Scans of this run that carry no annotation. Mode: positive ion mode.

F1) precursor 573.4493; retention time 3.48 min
116.967, int 42
134.980, int 12
135.116, int 12
195.037, int 240
195.059, int 7
291.233, int 9
331.158, int 14
417.964, int 20
431.337, int 16
459.338, int 43
513.327, int 34
532.223, int 12
555.425, int 23
555.446, int 23
557.541, int 6
571.631, int 6
573.448, int 1000

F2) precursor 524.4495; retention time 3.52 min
86.100, int 29
89.059, int 74
104.110, int 59
124.999, int 24
133.088, int 67
177.112, int 28
184.074, int 535
195.035, int 44
283.171, int 53
313.319, int 75
463.400, int 68
464.310, int 45
471.424, int 126
489.427, int 140
506.354, int 107
506.422, int 118
507.430, int 593
524.453, int 1000

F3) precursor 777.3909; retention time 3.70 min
163.111, int 25
219.177, int 38
486.148, int 100
542.205, int 151
583.253, int 215
592.188, int 35
614.159, int 32
648.248, int 293
704.314, int 945
717.193, int 87
736.393, int 53
760.372, int 1000
777.390, int 718

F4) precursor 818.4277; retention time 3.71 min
59.063, int 21
184.073, int 33
758.311, int 103
800.381, int 13
800.549, int 13
818.428, int 1000

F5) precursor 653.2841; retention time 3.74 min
329.104, int 35
485.095, int 60
541.156, int 108
597.221, int 387
651.187, int 10
653.279, int 1000

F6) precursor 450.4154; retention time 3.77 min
89.059, int 103
133.101, int 33
151.096, int 151
195.036, int 40
347.313, int 1000
347.334, int 194
433.386, int 256
433.396, int 64
450.411, int 737

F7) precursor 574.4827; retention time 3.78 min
121.100, int 23
123.117, int 47
147.118, int 26
195.032, int 94
196.042, int 44
209.153, int 31
265.224, int 69
277.217, int 170
279.233, int 53
279.240, int 112
291.230, int 54
359.288, int 60
445.322, int 45
473.368, int 192
539.440, int 98
557.457, int 1000
574.479, int 702

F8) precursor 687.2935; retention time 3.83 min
147.119, int 44
387.155, int 71
454.977, int 38
492.945, int 149
575.171, int 474
597.097, int 44
631.221, int 428
631.271, int 68
687.289, int 1000

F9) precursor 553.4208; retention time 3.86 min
59.065, int 164
59.076, int 22
489.466, int 24
553.418, int 1000

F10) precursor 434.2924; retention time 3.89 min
116.969, int 178
195.036, int 555
196.038, int 252
240.176, int 279
314.983, int 53
317.009, int 160
373.926, int 174
374.277, int 1000
434.296, int 609

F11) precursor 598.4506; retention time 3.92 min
405.372, int 1000
429.372, int 102
447.385, int 35
499.376, int 37
545.391, int 242
581.407, int 115

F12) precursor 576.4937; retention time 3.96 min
119.085, int 24
137.130, int 49
159.122, int 28
171.127, int 24
195.034, int 48
223.170, int 42
261.218, int 48
265.229, int 20
279.234, int 404
305.243, int 71
319.197, int 22
319.273, int 22
391.302, int 25
417.372, int 32
447.342, int 92
462.358, int 20
489.410, int 35
505.436, int 63
516.335, int 21
523.452, int 86
532.430, int 68
541.459, int 225
558.453, int 70
559.474, int 1000
576.493, int 989

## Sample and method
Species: Homo sapiens
Run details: method: QTOF positive mode; material: plasma
Title: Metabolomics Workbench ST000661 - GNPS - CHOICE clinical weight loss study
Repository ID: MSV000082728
